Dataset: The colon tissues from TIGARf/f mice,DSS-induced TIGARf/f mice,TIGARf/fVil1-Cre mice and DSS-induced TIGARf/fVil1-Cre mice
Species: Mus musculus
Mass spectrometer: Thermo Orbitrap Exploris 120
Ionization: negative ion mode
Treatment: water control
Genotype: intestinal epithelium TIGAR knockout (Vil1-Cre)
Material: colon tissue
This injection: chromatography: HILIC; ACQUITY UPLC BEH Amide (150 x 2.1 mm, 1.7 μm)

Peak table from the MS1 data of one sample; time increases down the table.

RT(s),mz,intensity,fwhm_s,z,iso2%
65,241.087,5.5e5,1,1,-
65,339.327,4.3e5,2,1,-
65,167.144,3.2e5,2,-,-
65,182.058,2.8e5,2,-,-
65,209.990,1.9e5,3,-,-
65,470.181,1.8e5,1,-,-
65,135.971,1.8e5,3,-,-
65,360.108,1.8e5,2,-,-
65,574.451,1.7e5,1,-,-
65,225.025,1.5e5,2,-,-
66,419.314,5.6e5,2,1,-
66,415.283,4.3e5,2,-,-
66,150.002,4.3e5,1,-,-
66,437.267,2.4e5,1,-,-
66,269.122,2.1e5,1,-,-
66,403.212,2.1e5,1,-,-
66,401.898,1.5e5,4,-,-
66,501.319,1.4e5,2,-,-
66,495.270,8.5e5,2,1,-
66,429.241,4.7e5,1,1,-
66,146.025,4.6e5,1,-,-
66,389.223,2.6e5,1,-,-
66,417.299,2.6e5,2,-,-
66,577.274,2.6e5,1,-,-
66,286.083,1.8e5,2,-,-
66,303.145,1.6e5,2,-,-
66,319.195,1.6e5,2,-,-
66,497.327,1.6e5,1,-,-
66,148.040,1.4e5,1,-,-
66,217.017,9.7e5,2,-,-
66,416.241,9.6e5,1,1,-
66,323.296,2.8e5,1,-,-
66,232.925,2.3e5,7,-,-
66,226.181,2.2e5,1,-,-
66,325.311,2.2e5,1,-,-
66,498.245,2.0e5,1,-,-
66,289.169,1.9e5,1,-,-
66,327.127,1.6e5,1,-,-
66,257.082,1.5e5,1,-,-
67,393.299,5.8e5,1,-,-
67,319.264,3.5e5,1,-,-
67,659.502,3.2e5,1,-,-
67,394.257,3.0e5,1,-,-
67,473.285,2.9e5,2,-,-
67,392.242,2.6e5,1,-,-
67,297.244,1.6e5,5,-,-
67,407.257,1.5e5,1,-,-
67,225.951,1.4e5,7,-,-
67,219.106,1.1e6,2,-,-
67,251.096,8.6e5,1,-,-
67,259.084,7.4e5,2,-,-
67,317.161,5.7e5,3,-,-
67,637.517,5.5e5,1,-,-
67,445.255,4.2e5,2,-,-
67,549.320,4.1e5,1,-,-
67,157.123,3.2e5,2,-,-
67,199.170,3.2e5,7,-,-
67,93.021,2.7e5,12,-,-
67,455.353,1.6e5,2,-,-
67,180.031,1.3e5,6,-,-
67,366.226,8.1e5,2,-,-
67,379.225,7.5e5,2,-,-
67,635.501,6.9e5,2,1,-
67,447.270,6.4e5,2,-,-
67,467.239,4.1e5,2,-,-
67,241.156,3.4e5,1,-,-
67,535.273,2.1e5,1,-,-
67,368.221,1.0e6,3,-,-
67,129.056,9.2e5,2,-,-
67,443.356,7.4e5,1,-,-
67,377.236,6.3e5,2,-,-
67,671.520,4.3e5,1,-,-
67,346.236,4.2e5,2,-,-
67,159.056,2.6e5,1,-,-
68,187.051,1.0e6,2,-,-
68,361.191,8.6e5,2,-,-
68,70.816,7.2e5,1,-,-
68,625.460,7.0e5,1,-,-
68,75.809,6.9e5,1,-,-
68,645.429,6.8e5,1,-,-
68,711.456,5.0e5,2,-,-
68,70.313,4.5e5,1,-,-
68,421.298,3.2e5,1,-,-
68,458.239,3.0e5,1,-,-
68,689.473,2.8e5,2,-,-
68,691.489,8.7e5,1,-,-
68,563.504,7.9e5,1,-,-
68,655.470,7.2e5,2,1,-
68,403.288,5.3e5,1,-,-
68,373.045,4.9e5,1,-,-
68,605.490,4.3e5,1,-,-
68,404.184,4.3e5,1,-,-
68,489.324,3.7e5,1,-,-
68,517.353,3.5e5,4,-,-
68,399.218,3.3e5,3,-,-
68,236.105,2.7e5,5,-,-
68,170.833,2.5e5,2,-,-
68,258.089,7.6e5,1,-,-
68,669.505,3.9e5,1,-,-
68,203.074,3.7e5,3,-,-
68,217.878,2.6e5,4,-,-
68,317.139,2.5e5,5,-,-
69,377.209,7.3e5,2,-,-
69,364.210,6.6e5,1,-,-
69,223.134,4.5e5,1,-,-
69,229.196,3.6e5,1,-,-
69,171.885,3.0e5,16,-,-
69,498.355,8.0e5,3,-,-
69,182.046,6.9e5,5,-,-
69,549.320,5.8e5,1,-,-
69,224.142,5.4e5,1,-,-
69,621.429,4.0e5,1,-,-
69,393.227,8.3e5,2,-,-
69,188.059,5.9e5,1,-,-
69,687.458,5.6e5,1,-,-
69,178.051,1.0e6,1,-,-
69,277.181,6.7e5,2,-,-
69,691.599,4.3e5,2,-,-
69,223.072,3.5e5,15,-,-
69,181.051,2.7e5,5,-,-
70,531.439,9.8e5,2,-,-
70,375.256,8.1e5,2,-,-
70,631.431,7.9e5,2,-,-
70,117.929,7.7e5,35,-,-
70,214.099,6.9e5,1,-,-
70,299.027,6.8e5,2,-,-
70,339.290,5.8e5,1,-,-
70,609.440,5.2e5,1,-,-
70,432.192,5.0e5,2,-,-
70,478.364,4.0e5,3,-,-
70,435.212,3.3e5,2,-,-
70,312.172,3.3e5,2,-,-
70,442.292,3.0e5,1,-,-
70,663.567,2.6e5,2,-,-
70,94.981,2.5e5,13,-,-
70,118.927,2.2e5,12,-,-
70,685.431,8.3e5,2,1,-
70,313.192,7.9e5,2,-,-
70,422.213,6.0e5,2,-,-
70,697.460,5.1e5,2,-,-
70,618.432,4.5e5,1,-,-
70,239.031,4.2e5,1,-,-
70,893.678,4.2e5,1,-,-
70,470.323,4.0e5,8,-,-
70,297.153,3.7e5,5,-,-
70,271.061,3.5e5,2,-,-
70,239.060,2.9e5,8,-,-
70,393.267,2.6e5,2,-,-
70,166.994,1.9e5,10,-,-
70,231.944,4.3e5,10,-,-
70,413.222,4.3e5,2,-,-
70,239.094,3.9e5,1,-,-
70,225.927,2.9e5,10,-,-
71,501.242,6.6e5,1,-,-
71,491.323,6.2e5,1,-,-
71,159.056,5.0e5,1,-,-
71,239.202,4.8e5,2,-,-
71,519.439,4.2e5,1,-,-
71,325.275,3.6e5,2,-,-
71,472.197,2.9e5,1,-,-
71,431.194,2.7e5,1,-,-
71,172.064,1.1e6,2,-,-
71,313.275,4.8e5,2,-,-
71,269.046,4.5e5,1,-,-
71,346.176,3.8e5,1,-,-
71,301.166,2.5e5,8,-,-
71,155.010,2.0e5,1,-,-
71,397.222,1.6e5,61,-,-
71,505.424,4.8e5,1,1,-
71,442.139,3.8e5,1,1,-
71,359.237,2.1e5,1,-,-
71,236.082,1.9e5,1,-,-
71,379.143,1.8e5,1,-,-
71,167.878,1.6e5,16,-,-
71,669.430,1.4e5,1,-,-
71,467.349,3.7e5,11,1,-
71,119.947,3.2e5,21,-,-
71,587.427,3.0e5,1,-,-
71,323.190,2.9e5,1,-,-
71,321.174,2.1e5,1,-,-
71,496.384,1.7e5,12,-,-
71,169.123,1.6e5,1,-,-
71,407.328,1.4e5,12,-,-
71,441.301,1.4e5,14,-,-
72,165.067,7.7e5,2,-,-
72,312.180,6.1e5,2,-,-
72,473.211,4.9e5,1,-,-
72,292.189,4.9e5,1,-,-
72,166.015,4.6e5,2,-,-
72,477.392,4.3e5,1,-,-
72,255.066,4.1e5,1,-,-
72,559.396,2.6e5,1,-,-
72,319.228,2.3e5,2,-,-
72,394.182,2.1e5,1,-,-
72,555.214,1.9e5,1,-,-
72,385.190,1.8e5,1,-,-
72,285.161,1.8e5,1,-,-
72,489.185,1.6e5,1,-,-
72,435.359,1.6e5,12,1,-
72,403.163,1.4e5,1,-,-
